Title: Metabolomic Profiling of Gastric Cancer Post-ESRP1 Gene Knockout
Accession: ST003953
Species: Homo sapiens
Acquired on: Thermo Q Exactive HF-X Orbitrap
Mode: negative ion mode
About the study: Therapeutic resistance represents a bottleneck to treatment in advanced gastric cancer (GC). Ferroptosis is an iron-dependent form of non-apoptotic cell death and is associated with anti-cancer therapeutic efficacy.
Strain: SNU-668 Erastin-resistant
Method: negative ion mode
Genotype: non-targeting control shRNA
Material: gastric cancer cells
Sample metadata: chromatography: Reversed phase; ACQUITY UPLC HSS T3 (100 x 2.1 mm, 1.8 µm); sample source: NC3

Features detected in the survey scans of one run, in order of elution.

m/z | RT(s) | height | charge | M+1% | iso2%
388.7189 | 441 | 2.6e6 | - | - | -
397.7937 | 441 | 2.4e6 | - | - | -
356.8033 | 441 | 2.4e6 | - | - | -
184.9726 | 441 | 1.9e6 | - | - | -
401.7883 | 441 | 1.9e6 | - | - | -
138.9492 | 441 | 1.7e6 | - | - | -
140.9238 | 441 | 1.3e6 | - | - | -
198.8762 | 441 | 9.9e5 | - | - | -
352.8089 | 441 | 9.8e5 | - | - | -
136.9365 | 441 | 8.6e5 | - | - | -
302.8279 | 441 | 3.0e6 | - | - | -
257.8334 | 441 | 2.8e6 | - | - | -
355.7823 | 441 | 2.6e6 | - | - | -
295.7805 | 441 | 2.5e6 | - | - | -
183.9266 | 441 | 2.3e6 | - | - | -
297.7780 | 441 | 2.0e6 | - | - | -
184.9748 | 441 | 1.8e6 | - | - | -
351.7559 | 441 | 1.8e6 | - | - | -
184.8814 | 441 | 1.7e6 | - | - | -
396.7506 | 441 | 1.7e6 | - | - | -
398.7475 | 441 | 1.4e6 | - | - | -
335.8188 | 441 | 1.3e6 | - | - | -
206.7884 | 441 | 1.2e6 | - | - | -
302.7384 | 441 | 1.2e6 | - | - | -
203.8552 | 441 | 1.1e6 | - | - | -
98.9244 | 441 | 8.3e5 | - | - | -
336.7949 | 442 | 3.6e6 | - | - | -
325.7899 | 442 | 3.6e6 | - | - | -
201.8577 | 442 | 3.5e6 | - | - | -
199.8600 | 442 | 2.9e6 | - | - | -
282.7704 | 442 | 2.7e6 | - | - | -
353.7848 | 442 | 2.0e6 | - | - | -
156.9665 | 442 | 1.7e6 | - | - | -
280.7876 | 442 | 1.6e6 | - | - | -
404.6928 | 442 | 1.5e6 | - | - | -
389.7194 | 442 | 1.4e6 | - | - | -
140.8872 | 442 | 1.4e6 | - | - | -
80.1466 | 442 | 8.6e5 | - | - | -
95.9309 | 442 | 8.0e5 | - | - | -
134.8967 | 442 | 6.5e5 | - | - | -
